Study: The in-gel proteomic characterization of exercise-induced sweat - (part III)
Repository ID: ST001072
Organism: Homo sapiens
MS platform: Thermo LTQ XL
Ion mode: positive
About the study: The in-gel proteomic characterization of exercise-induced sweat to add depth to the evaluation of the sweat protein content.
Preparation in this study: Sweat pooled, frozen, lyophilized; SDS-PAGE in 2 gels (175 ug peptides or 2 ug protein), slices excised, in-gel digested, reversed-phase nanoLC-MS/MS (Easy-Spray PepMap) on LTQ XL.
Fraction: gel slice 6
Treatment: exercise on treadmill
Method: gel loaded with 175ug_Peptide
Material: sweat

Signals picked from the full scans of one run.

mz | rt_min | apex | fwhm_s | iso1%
913.492 | 37.29 | 1.7e6 | 35 | -
1066.627 | 37.29 | 1.6e6 | 26 | 54
502.298 | 37.29 | 1.3e6 | 26 | 18
989.016 | 37.29 | 1.2e6 | 19 | 92
653.379 | 37.29 | 1.0e6 | 19 | 55
385.209 | 37.29 | 8.2e5 | 26 | -
456.246 | 37.29 | 7.7e5 | 26 | -
442.266 | 37.29 | 7.2e5 | 26 | -
384.225 | 37.29 | 6.6e5 | 26 | -
1047.547 | 37.29 | 6.1e5 | 45 | -
367.198 | 37.29 | 5.0e5 | 26 | -
485.272 | 37.29 | 4.4e5 | 26 | -
533.325 | 37.29 | 4.3e5 | 19 | -
378.203 | 37.29 | 4.2e5 | 26 | -
513.303 | 37.29 | 3.6e5 | 26 | -
1305.752 | 37.29 | 2.7e5 | 19 | 71
584.341 | 37.29 | 2.4e5 | 26 | -
1422.772 | 37.29 | 2.4e5 | 26 | 74
370.245 | 37.29 | 2.3e5 | 26 | -
483.293 | 37.29 | 2.0e5 | 26 | -
1012.020 | 37.29 | 1.7e5 | 26 | 99
357.178 | 37.29 | 1.7e5 | 42 | -
1446.777 | 37.29 | 1.6e5 | 19 | -
527.236 | 37.29 | 1.5e5 | 19 | -
412.256 | 37.29 | 1.4e5 | 42 | -
737.374 | 37.29 | 1.4e5 | 19 | -
383.229 | 37.29 | 1.3e5 | 45 | -
523.775 | 37.29 | 1.3e5 | 19 | -
672.353 | 37.29 | 1.3e5 | 26 | -
1182.722 | 37.29 | 1.2e5 | 26 | -
667.851 | 37.29 | 1.2e5 | 26 | -
931.464 | 37.29 | 1.1e5 | 19 | -
448.267 | 37.29 | 1.1e5 | 19 | -
1246.660 | 37.29 | 1.1e5 | 26 | 97
934.974 | 37.29 | 1.0e5 | 19 | -
413.194 | 37.29 | 1.0e5 | 19 | -
818.909 | 37.29 | 1.0e5 | 26 | -
542.155 | 37.29 | 9.9e4 | 26 | -
1123.510 | 37.29 | 9.8e4 | 34 | 43
1024.442 | 37.29 | 9.8e4 | 26 | -
